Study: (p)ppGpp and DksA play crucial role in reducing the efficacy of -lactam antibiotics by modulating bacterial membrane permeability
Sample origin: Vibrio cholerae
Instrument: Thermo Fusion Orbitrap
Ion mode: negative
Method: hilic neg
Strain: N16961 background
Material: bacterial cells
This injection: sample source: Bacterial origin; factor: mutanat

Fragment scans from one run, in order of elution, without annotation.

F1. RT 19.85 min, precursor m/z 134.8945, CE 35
strong (>30%): 59.013 99.925 134.894
medium (5-30%): 54.061 55.020 55.891 107.036

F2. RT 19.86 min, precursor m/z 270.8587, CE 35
strong (>30%): 59.013 62.990 132.946 157.905 168.971

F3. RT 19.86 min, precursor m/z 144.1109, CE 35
strong (>30%): 50.944 54.010 61.988 74.918 144.110

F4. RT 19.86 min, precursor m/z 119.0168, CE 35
strong (>30%): 59.014

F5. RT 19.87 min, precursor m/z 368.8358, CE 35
strong (>30%): 52.047 59.013 60.967 67.093 94.054 132.946 150.000 150.006 287.768

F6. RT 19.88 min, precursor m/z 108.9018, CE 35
strong (>30%): 56.979 80.020 89.087 97.940

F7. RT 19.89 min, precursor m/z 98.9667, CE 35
strong (>30%): 59.013 60.993
medium (5-30%): 54.061 65.996 82.961

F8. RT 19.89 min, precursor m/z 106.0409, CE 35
strong (>30%): 59.014 65.014 106.040
medium (5-30%): 55.619 64.823 64.825 67.649 68.672 71.202 71.464 71.618 72.637 76.211

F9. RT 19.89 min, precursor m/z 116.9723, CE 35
strong (>30%): 59.013 86.106 94.018 99.925 107.119
medium (5-30%): 100.865 109.928

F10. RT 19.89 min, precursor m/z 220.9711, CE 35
strong (>30%): 59.013 71.005 166.983
medium (5-30%): 92.010

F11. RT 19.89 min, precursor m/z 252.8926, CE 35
strong (>30%): 59.013 62.059 63.976 67.982 79.914 127.027

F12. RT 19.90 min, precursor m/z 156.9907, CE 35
strong (>30%): 59.014

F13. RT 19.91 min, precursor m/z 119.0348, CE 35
strong (>30%): 59.014

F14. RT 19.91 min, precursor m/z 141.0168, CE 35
strong (>30%): 59.014
weak (<5%): 78.918

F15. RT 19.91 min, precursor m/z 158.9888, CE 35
strong (>30%): 59.014
weak (<5%): 60.017 60.993 61.018

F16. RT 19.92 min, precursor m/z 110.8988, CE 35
strong (>30%): 53.366 68.222 77.558 86.824 92.505 108.620

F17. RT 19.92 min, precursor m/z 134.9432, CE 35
strong (>30%): 59.013 99.925
medium (5-30%): 55.460 61.565 66.239 79.320 121.721

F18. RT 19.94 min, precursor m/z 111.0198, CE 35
strong (>30%): 53.211 68.623 84.927 111.020

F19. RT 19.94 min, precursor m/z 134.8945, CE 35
strong (>30%): 59.013 99.925 134.894
medium (5-30%): 66.059 89.057 107.036

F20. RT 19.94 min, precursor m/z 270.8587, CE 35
strong (>30%): 59.013 72.886 81.071 132.946 243.214 262.891

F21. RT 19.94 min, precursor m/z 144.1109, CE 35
strong (>30%): 57.971 61.988 126.146 131.906 144.111

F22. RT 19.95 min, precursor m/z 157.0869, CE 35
strong (>30%): 59.014

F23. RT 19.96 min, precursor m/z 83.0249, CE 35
strong (>30%): 60.591

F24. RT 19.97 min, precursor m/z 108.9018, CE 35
strong (>30%): 50.871 56.324 60.231 73.850 90.002

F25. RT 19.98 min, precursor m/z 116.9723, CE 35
strong (>30%): 59.013 73.029 99.925 102.007

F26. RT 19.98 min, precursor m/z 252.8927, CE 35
strong (>30%): 59.013 59.942 63.005 64.978 112.970 147.185 250.889

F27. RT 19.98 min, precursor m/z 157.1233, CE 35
strong (>30%): 59.014

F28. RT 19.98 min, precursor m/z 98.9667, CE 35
strong (>30%): 59.013 60.993 73.781 88.903 90.761
medium (5-30%): 50.334 53.841 63.218

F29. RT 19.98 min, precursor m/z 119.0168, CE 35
strong (>30%): 59.014

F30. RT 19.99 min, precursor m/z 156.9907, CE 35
strong (>30%): 59.014
